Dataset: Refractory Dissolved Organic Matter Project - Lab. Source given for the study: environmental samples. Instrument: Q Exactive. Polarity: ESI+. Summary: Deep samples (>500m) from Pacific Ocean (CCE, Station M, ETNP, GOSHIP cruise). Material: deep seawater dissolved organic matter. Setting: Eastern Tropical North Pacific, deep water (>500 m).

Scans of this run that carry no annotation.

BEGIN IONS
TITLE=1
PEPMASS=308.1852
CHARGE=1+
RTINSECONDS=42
308.1870 100
290.1355 1
262.1051 1
290.1766 1
276.1231 1
290.1055 1
276.1452 1
END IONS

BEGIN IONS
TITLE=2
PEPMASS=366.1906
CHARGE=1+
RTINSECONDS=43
366.1909 100
348.1066 5
320.1086 3
348.1486 3
334.1314 2
348.1813 2
302.1017 2
306.1017 2
292.1190 1
330.0984 1
349.1393 1
274.1086 1
321.1444 1
334.1680 1
END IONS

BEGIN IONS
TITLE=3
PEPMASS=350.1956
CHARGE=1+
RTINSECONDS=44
350.1971 100
332.1162 5
318.1383 2
332.1535 2
332.1862 2
333.1066 2
305.1528 1
318.0977 1
333.1448 1
232.0991 1
324.3256 1
286.1089 1
90.9473 1
179.0107 1
END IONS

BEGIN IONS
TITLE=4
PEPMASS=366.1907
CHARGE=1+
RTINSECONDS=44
366.1902 100
348.1091 6
348.1476 4
302.1010 3
320.1171 3
348.1816 2
306.1335 2
288.0824 2
292.1180 1
292.0822 1
276.0859 1
82.0467 1
82.9228 1
147.9113 1
END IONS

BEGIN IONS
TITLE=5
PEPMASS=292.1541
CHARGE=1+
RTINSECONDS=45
292.1572 100
130.0857 2
274.1061 2
274.1462 2
246.1138 2
116.0702 1
246.0758 1
274.1811 1
260.1305 1
78.9491 1
218.0800 1
183.0644 1
280.1884 1
112.1471 1
END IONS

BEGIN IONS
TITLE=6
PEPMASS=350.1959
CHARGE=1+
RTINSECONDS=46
350.1960 100
332.1169 3
304.1167 2
332.1550 2
305.1475 2
332.0792 1
98.9195 1
289.1158 1
272.0909 1
72.9423 1
76.0033 1
131.0738 1
79.0477 1
END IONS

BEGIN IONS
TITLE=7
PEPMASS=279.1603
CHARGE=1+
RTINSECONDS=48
149.0227 100
261.1222 40
191.1060 34
219.1007 32
219.1380 28
233.1153 27
205.1207 20
108.0908 20
149.9399 17
153.9547 17
243.7589 17
68.0876 16
89.0688 16
76.9802 16
END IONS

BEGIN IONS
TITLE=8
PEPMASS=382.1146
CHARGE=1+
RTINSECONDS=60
365.1342 100
365.1022 73
337.1012 53
347.0884 36
337.1392 35
347.1231 32
319.0899 31
366.1216 25
319.1263 24
309.1067 22
351.1199 22
320.1115 21
323.1223 21
333.1085 20
END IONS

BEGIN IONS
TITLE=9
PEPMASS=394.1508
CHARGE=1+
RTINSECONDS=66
377.1353 100
377.0963 68
349.1021 61
335.1224 33
349.1399 33
331.0873 24
331.1277 21
321.1061 20
359.1192 18
360.1083 17
363.1188 17
332.1115 16
334.1270 16
303.0895 15
END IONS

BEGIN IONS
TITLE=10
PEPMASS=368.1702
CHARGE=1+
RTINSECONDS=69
351.1202 100
323.1253 59
333.1066 37
351.1580 35
352.1052 26
305.1136 26
323.0896 25
337.1051 19
309.1075 19
306.0965 18
307.1304 18
324.1105 16
334.0933 15
291.0985 13
END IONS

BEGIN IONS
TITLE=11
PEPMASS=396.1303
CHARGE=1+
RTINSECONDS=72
379.1125 100
351.1189 64
361.0994 37
379.1529 29
333.1082 26
380.0971 23
319.0900 22
337.1018 19
352.1000 16
365.0981 15
365.1359 15
362.0883 15
323.1243 14
334.0907 13
END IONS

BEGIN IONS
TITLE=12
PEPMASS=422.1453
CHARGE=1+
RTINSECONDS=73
405.1282 100
377.1327 61
359.1234 60
405.0889 35
363.1197 33
387.1195 25
377.0943 24
361.1398 23
345.1078 23
391.1151 21
387.0800 20
359.0828 19
331.0895 19
341.1044 18
END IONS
